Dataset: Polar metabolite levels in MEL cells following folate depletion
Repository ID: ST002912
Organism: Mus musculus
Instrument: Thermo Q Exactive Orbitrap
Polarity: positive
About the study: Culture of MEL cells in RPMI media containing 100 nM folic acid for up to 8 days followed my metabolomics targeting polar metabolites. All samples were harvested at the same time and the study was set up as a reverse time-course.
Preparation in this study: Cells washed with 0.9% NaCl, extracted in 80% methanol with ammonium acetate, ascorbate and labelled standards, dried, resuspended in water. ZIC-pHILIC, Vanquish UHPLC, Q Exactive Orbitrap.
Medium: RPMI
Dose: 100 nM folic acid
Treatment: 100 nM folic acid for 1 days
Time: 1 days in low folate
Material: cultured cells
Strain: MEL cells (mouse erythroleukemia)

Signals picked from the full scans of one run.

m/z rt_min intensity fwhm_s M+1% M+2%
372.238 9.16 5.3e4 14 - -
320.090 9.20 4.4e5 17 17 -
73.789 9.20 4.0e5 9 - -
239.139 9.20 3.8e5 48 - -
284.196 9.20 3.3e5 16 - -
694.126 9.20 3.2e5 14 - -
147.095 9.20 3.1e5 20 - -
377.203 9.20 2.8e5 10 16 -
180.087 9.20 2.2e5 11 - -
226.180 9.20 1.9e5 18 - -
469.070 9.20 1.7e5 9 - -
339.264 9.20 1.6e5 15 - -
289.114 9.20 1.3e5 8 - -
420.318 9.20 1.3e5 39 - -
125.071 9.20 1.2e5 11 - -
364.135 9.20 1.1e5 18 - -
156.029 9.20 1.0e5 9 - -
393.290 9.20 9.9e4 18 - -
297.058 9.20 8.0e4 11 - -
342.073 9.20 7.3e4 11 - -
444.308 9.20 6.3e4 11 - -
324.217 9.20 6.3e4 18 - -
301.074 9.20 6.2e4 9 - -
286.117 9.20 6.1e4 7 - -
386.027 9.20 6.0e4 7 - -
286.212 9.20 5.8e4 7 - -
435.057 9.20 5.7e4 7 - -
335.063 9.20 5.6e4 11 - -
330.264 9.20 5.3e4 9 - -
426.047 9.22 1.1e5 13 - -
387.152 9.22 7.2e4 11 - -
170.058 9.24 3.5e5 11 - -
97.991 9.24 2.6e5 20 - -
189.123 9.24 2.5e5 14 - -
253.103 9.24 2.3e5 11 - -
102.128 9.24 2.1e5 36 - -
330.139 9.24 2.1e5 18 - -
284.079 9.24 1.8e5 14 - -
296.043 9.24 1.6e5 18 - -
524.058 9.24 1.3e5 11 - -
277.199 9.24 9.7e4 11 - -
465.105 9.24 9.6e4 9 - -
289.248 9.24 9.6e4 9 - -
350.121 9.24 7.3e4 11 - -
279.046 9.24 6.6e4 7 - -
314.147 9.24 6.2e4 7 - -
275.135 9.24 6.0e4 5 - -
416.373 9.24 5.6e4 7 - -
344.228 9.24 5.4e4 11 - -
358.164 9.26 1.8e5 10 - -
542.068 9.28 6.0e5 10 14 -
136.062 9.28 5.6e5 20 - -
130.044 9.28 5.5e5 14 - -
374.130 9.28 4.1e5 9 16 -
278.032 9.28 3.0e5 17 3 -
428.036 9.28 2.9e5 9 5 -
235.634 9.28 2.9e5 14 - -
73.901 9.28 2.8e5 16 - -
273.253 9.28 2.7e5 22 5 -
158.154 9.28 2.6e5 16 - -
279.159 9.28 2.0e5 24 - -
195.123 9.28 2.0e5 23 - -
309.048 9.28 1.9e5 11 - -
384.548 9.28 1.8e5 6 - -
130.041 9.28 1.7e5 14 - -
353.120 9.28 1.6e5 23 - -
175.043 9.28 1.6e5 11 - -
124.087 9.28 1.4e5 16 - -
272.171 9.28 1.4e5 13 - -
708.079 9.28 1.3e5 11 - -
233.113 9.28 1.2e5 11 - -
186.196 9.28 1.2e5 11 - -
210.072 9.28 1.2e5 9 - -
304.161 9.28 1.2e5 7 - -
148.097 9.28 1.1e5 14 - -
327.008 9.28 1.0e5 16 - -
379.071 9.28 8.6e4 5 - -
277.180 9.28 7.7e4 7 - -
258.220 9.28 7.5e4 9 - -
437.345 9.28 6.6e4 11 - -
457.156 9.28 5.6e4 7 - -
442.128 9.29 1.4e5 8 13 -
462.181 9.29 7.3e4 9 - -
185.032 9.31 3.9e5 11 - -
293.145 9.31 2.8e5 8 - -
560.078 9.31 2.0e5 14 - -
191.040 9.31 2.0e5 9 - -
75.100 9.31 1.9e5 23 - -
265.139 9.31 1.8e5 8 - -
675.105 9.31 1.7e5 11 - -
315.127 9.31 1.5e5 9 - -
382.115 9.31 9.5e4 9 - -
295.153 9.31 7.6e4 7 - -
331.092 9.31 7.5e4 7 - -
441.131 9.31 7.2e4 7 - -
424.570 9.31 7.1e4 7 - -
296.117 9.31 7.1e4 7 - -
350.326 9.31 6.9e4 7 - -
280.162 9.31 6.7e4 11 - -
347.066 9.31 6.3e4 5 - -
298.039 9.33 5.2e5 8 - -
348.140 9.33 4.7e5 15 14 -
283.067 9.33 3.5e5 15 - -
263.002 9.33 1.1e5 8 - -
336.140 9.33 7.9e4 11 - -
281.061 9.35 5.8e5 19 19 18
214.986 9.35 3.6e5 9 - -
345.078 9.35 2.6e5 7 - -
433.331 9.35 2.3e5 9 - -
256.013 9.35 2.3e5 8 - -
429.136 9.35 1.8e5 8 - -
397.022 9.35 1.2e5 7 - -
344.206 9.35 1.1e5 7 - -
314.054 9.35 1.0e5 7 - -
297.084 9.35 1.0e5 11 - -
366.065 9.35 9.7e4 7 - -
297.057 9.35 9.7e4 7 - -
400.254 9.35 8.5e4 11 - -
536.165 9.35 8.3e4 11 - -
389.166 9.35 8.0e4 11 - -
508.130 9.35 7.9e4 11 - -
300.201 9.35 7.9e4 7 - -
390.096 9.35 7.3e4 11 - -
345.140 9.35 6.6e4 11 - -
131.047 9.39 6.4e5 16 - -
147.065 9.39 5.5e5 16 - -
171.076 9.39 4.1e5 18 - -
848.132 9.39 3.3e5 14 - -
147.016 9.39 2.9e5 14 - -
147.062 9.39 2.5e5 9 - -
385.171 9.39 1.4e5 19 - -
439.551 9.39 1.3e5 11 6 -
399.033 9.39 1.1e5 5 - -
417.041 9.39 9.7e4 7 - -
284.071 9.39 8.2e4 7 - -
497.125 9.39 8.0e4 7 - -
308.185 9.39 7.9e4 7 - -
521.110 9.39 7.5e4 9 - -
396.113 9.39 7.3e4 11 - -
527.568 9.41 2.0e5 10 9 -
351.056 9.41 1.5e5 20 - -
495.101 9.41 1.2e5 16 - -
144.982 9.43 7.7e5 32 - -
210.061 9.43 6.6e5 32 - -
147.067 9.43 5.2e5 20 - -
507.126 9.43 5.1e5 9 - -
130.057 9.43 4.1e5 11 - -
130.011 9.43 3.3e5 14 - -
130.090 9.43 3.3e5 18 - -
147.099 9.43 2.5e5 11 - -
147.135 9.43 2.4e5 16 - -
147.056 9.43 2.2e5 14 - -
393.082 9.43 2.0e5 7 - -
431.562 9.43 1.5e5 14 14 -
311.124 9.43 9.6e4 7 - -
506.131 9.43 9.3e4 9 - -
450.183 9.43 8.7e4 7 - -
412.089 9.43 8.6e4 11 - -
350.120 9.43 6.7e4 7 - -
456.062 9.45 7.8e4 9 - -
368.082 9.47 7.8e5 18 14 -
85.028 9.47 4.7e5 27 - -
146.980 9.47 4.4e5 23 - -
126.022 9.47 4.2e5 14 - -
147.028 9.47 4.2e5 23 - -
373.037 9.47 4.1e5 16 40 -
232.042 9.47 3.5e5 18 - -
191.066 9.47 2.6e5 16 - -
147.088 9.47 2.5e5 20 - -
440.133 9.47 2.5e5 14 - -
697.144 9.47 2.5e5 11 - -
344.066 9.47 2.1e5 9 - -
331.062 9.47 1.9e5 11 - -
318.025 9.47 1.9e5 7 - -
365.105 9.47 1.7e5 11 - -
146.045 9.47 1.7e5 11 - -
258.072 9.47 1.2e5 7 - -
423.110 9.47 1.1e5 11 - -
461.016 9.47 1.1e5 11 - -
306.129 9.47 1.0e5 7 - -
531.561 9.47 9.5e4 7 - -
458.063 9.47 9.3e4 7 - -
524.074 9.47 8.0e4 7 - -
346.125 9.47 7.8e4 7 - -
436.023 9.47 7.3e4 11 - -
278.002 9.47 7.1e4 7 - -
256.175 9.47 6.5e4 11 - -
361.183 9.50 7.5e5 14 14 -
399.013 9.50 6.6e5 17 17 -
362.060 9.50 6.0e5 23 - -
237.006 9.50 4.7e5 23 - -
177.047 9.50 4.6e5 9 - -
111.008 9.50 4.5e5 20 - -
255.058 9.50 3.4e5 10 - -
323.145 9.50 3.3e5 11 5 -
743.086 9.50 2.8e5 16 - -
272.043 9.50 2.3e5 22 - -
389.177 9.50 2.2e5 15 - -
430.064 9.50 1.9e5 16 - -
360.150 9.50 1.9e5 15 - -
171.017 9.50 1.7e5 9 - -
276.040 9.50 1.5e5 15 - -
389.011 9.50 1.5e5 10 - -
329.005 9.50 1.4e5 12 - -
97.028 9.50 1.3e5 18 - -
442.089 9.50 1.2e5 11 - -
375.539 9.50 1.2e5 11 - -
279.686 9.50 1.1e5 7 - -
134.045 9.50 9.7e4 11 - -
523.072 9.50 9.6e4 9 - -
365.012 9.50 8.6e4 7 - -
573.019 9.50 8.5e4 9 - -
395.141 9.50 7.6e4 7 - -
336.035 9.50 7.0e4 7 - -
379.067 9.50 6.7e4 7 - -
528.070 9.50 6.6e4 14 - -
428.073 9.50 6.4e4 7 - -
278.087 9.50 6.3e4 7 - -
436.062 9.50 5.8e4 7 - -
336.565 9.50 5.6e4 7 - -
365.130 9.52 2.2e5 7 - -
304.114 9.52 2.1e5 10 - -
317.078 9.52 1.0e5 9 - -
396.027 9.52 6.4e4 16 - -
233.077 9.54 7.3e5 11 - -
222.097 9.54 7.0e5 23 - -
492.112 9.54 6.0e5 17 - -
190.071 9.54 5.7e5 11 - -
552.076 9.54 5.4e5 23 - -
335.102 9.54 4.4e5 9 12 -
416.067 9.54 4.4e5 19 - -
377.028 9.54 4.2e5 15 - -
394.078 9.54 3.8e5 18 - -
483.109 9.54 3.4e5 10 41 -
435.020 9.54 3.2e5 18 - -
231.097 9.54 2.5e5 14 - -
553.072 9.54 2.5e5 14 - -
70.029 9.54 1.9e5 9 - -
405.143 9.54 1.9e5 7 - -
285.069 9.54 1.7e5 10 - -
422.102 9.54 1.6e5 14 - -
545.092 9.54 1.5e5 11 15 -
344.053 9.54 1.5e5 8 - -
398.016 9.54 1.5e5 16 - -
411.033 9.54 1.4e5 9 - -
216.993 9.54 1.3e5 9 - -
419.188 9.54 1.3e5 7 - -
507.094 9.54 1.2e5 18 - -
453.030 9.54 1.0e5 11 - -
339.344 9.54 1.0e5 9 - -
285.031 9.54 9.5e4 7 - -
460.059 9.54 9.3e4 14 - -
315.019 9.54 8.3e4 9 - -
295.113 9.54 8.2e4 5 - -
386.093 9.54 7.2e4 5 - -
396.987 9.54 7.1e4 14 - -
396.094 9.54 7.1e4 9 - -
405.119 9.54 6.5e4 7 - -
509.070 9.54 6.4e4 9 - -
263.002 9.54 6.2e4 5 - -
464.053 9.56 6.5e4 9 - -
133.068 9.58 4.7e5 11 - -
263.087 9.58 3.9e5 9 16 -
568.053 9.58 3.7e5 20 - -
266.087 9.58 3.3e5 14 - -
368.049 9.58 3.1e5 11 47 -
115.039 9.58 2.4e5 11 - -
363.062 9.58 1.6e5 15 - -
380.088 9.58 1.2e5 23 - -
253.065 9.58 1.1e5 7 - -
384.079 9.58 1.1e5 7 - -
395.027 9.58 1.0e5 11 - -
367.550 9.58 8.0e4 9 - -
333.086 9.58 6.8e4 9 - -
456.208 9.58 5.8e4 11 - -
284.196 9.58 5.8e4 7 - -
113.023 9.62 7.4e5 20 - -
384.042 9.62 5.3e5 18 40 -
130.022 9.62 2.7e5 16 - -
468.046 9.62 2.4e5 3 - -
412.138 9.62 1.7e5 10 - -
413.038 9.62 1.5e5 5 - -
376.539 9.62 1.5e5 11 - -
391.193 9.62 1.4e5 12 - -
450.104 9.62 1.3e5 11 - -
292.972 9.62 1.1e5 14 - -
323.018 9.62 9.0e4 11 - -
326.108 9.64 2.5e5 10 - -
379.087 9.65 5.2e5 22 - -
76.020 9.65 4.8e5 14 - -
308.125 9.65 4.2e5 8 - -
308.270 9.65 4.0e5 10 - -
144.065 9.65 3.6e5 16 - -
250.093 9.65 2.7e5 9 - -
406.114 9.65 2.6e5 26 - -
290.079 9.65 1.9e5 10 - -
333.175 9.65 1.9e5 6 - -
426.046 9.65 1.3e5 7 - -
307.083 9.67 1.8e5 11 - -
491.112 9.67 9.3e4 7 - -
162.022 9.69 7.3e5 14 - -
180.087 9.69 6.5e5 11 - -
77.022 9.69 5.0e5 14 - -
291.064 9.69 4.0e5 8 - -
142.032 9.69 2.7e5 9 - -
312.090 9.69 2.5e5 8 - -
370.005 9.69 2.1e5 9 - -
519.178 9.69 1.8e5 9 - -
190.107 9.69 1.7e5 18 - -
372.000 9.69 1.3e5 7 - -
384.114 9.73 6.7e5 9 - -
308.235 9.73 6.6e5 6 - -
506.092 9.73 3.5e5 9 - -
307.911 9.73 3.5e5 12 - -
482.107 9.73 3.2e5 11 - -
391.181 9.73 1.9e5 11 - -
309.129 9.73 1.7e5 5 - -
420.071 9.73 1.3e5 9 - -
106.050 9.77 7.7e5 16 - -
425.044 9.77 7.7e5 15 - -
110.057 9.77 7.0e5 16 - -
508.110 9.77 4.9e5 9 35 -
522.070 9.77 3.4e5 11 - -
382.087 9.77 3.1e5 9 - -
546.203 9.77 2.3e5 18 - -
256.012 9.77 2.2e5 10 - -
353.119 9.77 2.0e5 9 - -
291.640 9.77 1.7e5 15 - -
282.063 9.77 1.6e5 11 - -
433.203 9.77 1.5e5 5 - -
382.074 9.79 2.2e5 9 - -
538.071 9.79 1.3e5 9 - -
529.112 9.79 7.9e4 14 - -
494.160 9.79 7.7e4 9 - -
263.049 9.80 5.5e5 7 - -
346.062 9.80 3.2e5 16 - -
523.146 9.80 2.2e5 9 - -
368.091 9.82 7.1e5 19 - -
399.130 9.82 5.6e5 11 - -
421.110 9.82 8.5e4 7 - -
398.052 9.82 7.3e4 9 - -
263.054 9.84 7.0e5 8 - -
166.062 9.84 4.8e5 11 - -
148.001 9.84 4.8e5 18 - -
71.073 9.84 4.5e5 16 - -
507.114 9.84 2.2e5 7 - -
347.065 9.84 1.7e5 7 - -
369.073 9.86 1.0e5 14 - -
545.105 9.86 6.5e4 11 - -
542.661 9.86 6.1e4 11 - -
286.590 9.86 5.4e4 11 - -
395.161 9.88 5.4e5 8 7 -
362.039 9.88 4.3e5 15 4 -
268.584 9.88 2.8e5 7 - -
516.126 9.88 2.8e5 7 10 -
378.123 9.88 2.7e5 9 - -
264.054 9.88 2.6e5 14 - -
284.032 9.88 2.2e5 7 - -
294.580 9.88 2.0e5 7 - -
500.148 9.90 1.3e5 9 27 -
536.163 9.90 5.4e4 20 - -
148.120 9.92 6.6e5 11 - -
297.588 9.92 5.4e5 6 - -
264.047 9.92 4.6e5 18 - -
353.096 9.92 4.3e5 12 - -
480.114 9.92 3.6e5 9 - -
445.072 9.92 2.8e5 10 - -
367.325 9.92 1.7e5 5 - -
405.095 9.94 2.2e5 9 - -
333.060 9.96 6.0e5 8 - -
131.034 9.96 5.5e5 11 - -
170.042 9.96 4.2e5 14 - -
522.093 9.96 2.0e5 7 - -
263.002 9.96 2.0e5 11 - -
375.040 9.96 1.9e5 13 - -
390.124 9.96 1.5e5 14 - -
371.107 9.96 1.4e5 7 - -
313.143 9.96 1.3e5 7 - -
493.092 9.96 1.3e5 7 - -
368.103 9.96 1.3e5 7 - -
531.116 9.96 1.3e5 5 - -
298.039 9.99 7.3e5 25 - -
345.105 9.99 5.2e5 10 4 -
184.092 9.99 4.3e5 9 - -
199.021 9.99 3.3e5 16 - -
285.119 9.99 2.1e5 9 - -
291.640 9.99 1.9e5 16 - -
405.198 9.99 1.8e5 11 - -
279.686 9.99 1.8e5 7 - -
297.043 9.99 1.7e5 20 - -
265.079 9.99 1.7e5 7 - -
129.018 9.99 1.6e5 11 - -
131.118 9.99 1.6e5 34 - -
355.011 9.99 1.6e5 7 - -
390.072 9.99 1.5e5 7 - -
393.290 9.99 1.3e5 7 - -
370.147 9.99 1.2e5 16 - -
366.024 9.99 1.2e5 7 - -
449.089 9.99 1.2e5 7 - -
369.094 9.99 1.1e5 18 - -
